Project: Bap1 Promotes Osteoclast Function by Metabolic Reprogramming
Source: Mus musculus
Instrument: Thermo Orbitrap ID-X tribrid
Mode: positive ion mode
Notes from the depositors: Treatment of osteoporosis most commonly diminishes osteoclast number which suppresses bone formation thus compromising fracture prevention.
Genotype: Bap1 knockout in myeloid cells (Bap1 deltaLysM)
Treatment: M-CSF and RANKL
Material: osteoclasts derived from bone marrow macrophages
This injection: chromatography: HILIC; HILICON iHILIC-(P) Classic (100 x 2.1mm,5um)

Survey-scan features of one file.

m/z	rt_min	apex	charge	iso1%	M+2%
576.330	0.89	5.4e4	-	-	-
559.303	0.89	5.1e4	-	-	-
313.274	0.89	4.7e4	-	-	-
337.274	0.89	3.9e4	-	-	-
425.185	0.89	3.6e4	-	-	-
513.319	0.89	3.4e4	-	-	-
926.575	0.89	3.4e4	-	-	-
483.272	0.89	3.1e4	-	-	-
774.530	0.89	2.6e4	-	-	-
311.258	0.89	2.5e4	-	-	-
480.309	0.89	2.5e4	-	-	-
467.277	0.89	2.3e4	-	-	-
392.186	0.92	7.8e4	-	-	-
734.497	0.92	7.1e4	1	46	-
890.575	0.92	5.7e4	-	-	-
625.519	0.92	4.4e4	-	-	-
132.102	0.92	3.6e4	-	-	-
295.227	0.92	3.3e4	-	-	-
546.356	0.92	3.2e4	-	-	-
799.532	0.92	2.9e4	1	65	-
311.185	0.92	2.4e4	-	-	-
297.242	0.92	2.0e4	-	-	-
753.449	0.94	1.1e5	-	-	-
213.098	0.94	4.5e4	-	-	-
332.331	0.94	3.7e4	-	-	-
518.324	0.94	3.2e4	-	-	-
400.244	0.94	3.2e4	-	-	-
166.086	0.94	2.4e4	-	-	-
304.300	0.94	2.2e4	-	-	-
361.274	0.97	6.7e4	-	-	-
341.305	0.97	6.5e4	-	-	-
572.299	0.97	6.3e4	-	-	-
160.043	0.97	4.9e4	-	-	-
194.085	0.97	4.2e4	-	-	-
176.093	0.97	3.7e4	-	-	-
555.293	1.00	1.2e5	-	-	-
202.078	1.03	2.5e3	-	-	-
91.054	1.08	1.3e5	-	-	-
105.070	1.08	5.0e4	-	-	-
87.400	1.11	1.2e5	-	-	-
87.063	1.11	1.2e5	-	-	-
89.954	1.11	1.0e5	-	-	-
90.066	1.11	9.3e4	-	-	-
87.176	1.11	9.2e4	-	-	-
84.621	1.11	7.5e4	-	-	-
87.177	1.11	5.3e4	-	-	-
742.574	1.14	1.4e5	1	69	-
207.159	1.14	1.2e5	-	-	-
337.125	1.14	1.2e5	-	-	-
89.843	1.14	1.1e5	-	-	-
690.544	1.14	1.0e5	-	-	-
87.064	1.14	8.6e4	-	-	-
217.107	1.14	7.1e4	-	-	-
118.065	1.14	6.8e4	-	-	-
288.253	1.14	6.5e4	-	-	-
228.196	1.14	6.1e4	-	-	-
84.621	1.14	5.8e4	-	-	-
107.086	1.14	5.4e4	-	-	-
732.591	1.17	1.3e5	1	62	-
84.286	1.17	1.1e5	-	-	-
692.560	1.17	9.4e4	-	-	-
265.165	1.17	9.2e4	-	-	-
824.580	1.17	7.4e4	-	-	-
717.527	1.17	7.2e4	-	-	-
87.401	1.17	6.8e4	-	-	-
774.565	1.17	6.2e4	-	-	-
822.564	1.17	5.6e4	-	-	-
89.955	1.17	4.7e4	-	-	-
253.165	1.20	1.4e5	-	-	-
251.139	1.20	1.2e5	-	-	-
336.202	1.20	1.0e5	-	-	-
729.591	1.20	9.7e4	-	-	-
648.423	1.20	8.5e4	-	-	-
218.154	1.20	8.3e4	-	-	-
316.223	1.22	1.2e5	-	-	-
598.351	1.22	1.1e5	-	-	-
180.102	1.22	1.0e5	-	-	-
676.456	1.22	9.2e4	-	-	-
550.351	1.22	7.8e4	-	-	-
673.528	1.22	7.5e4	-	-	-
621.388	1.22	6.2e4	-	-	-
594.377	1.25	1.1e5	-	-	-
165.113	1.25	1.0e5	-	-	-
283.075	1.28	1.3e5	-	-	-
414.358	1.28	1.2e5	-	-	-
125.071	1.28	5.8e4	-	-	-
356.352	1.31	1.1e5	-	-	-
494.360	1.31	1.0e5	-	-	-
383.229	1.31	8.1e4	-	-	-
589.461	1.34	9.2e4	-	-	-
74.096	1.34	8.3e4	-	-	-
136.062	1.34	7.7e4	-	-	-
122.071	1.37	1.2e5	-	-	-
518.322	1.37	1.2e5	-	-	-
116.071	1.42	8.0e4	-	-	-
790.538	1.42	7.7e4	-	-	-
104.071	1.45	1.2e5	-	-	-
282.279	1.48	1.4e5	-	-	-
318.282	1.48	1.3e5	-	-	-
124.076	1.48	8.1e4	-	-	-
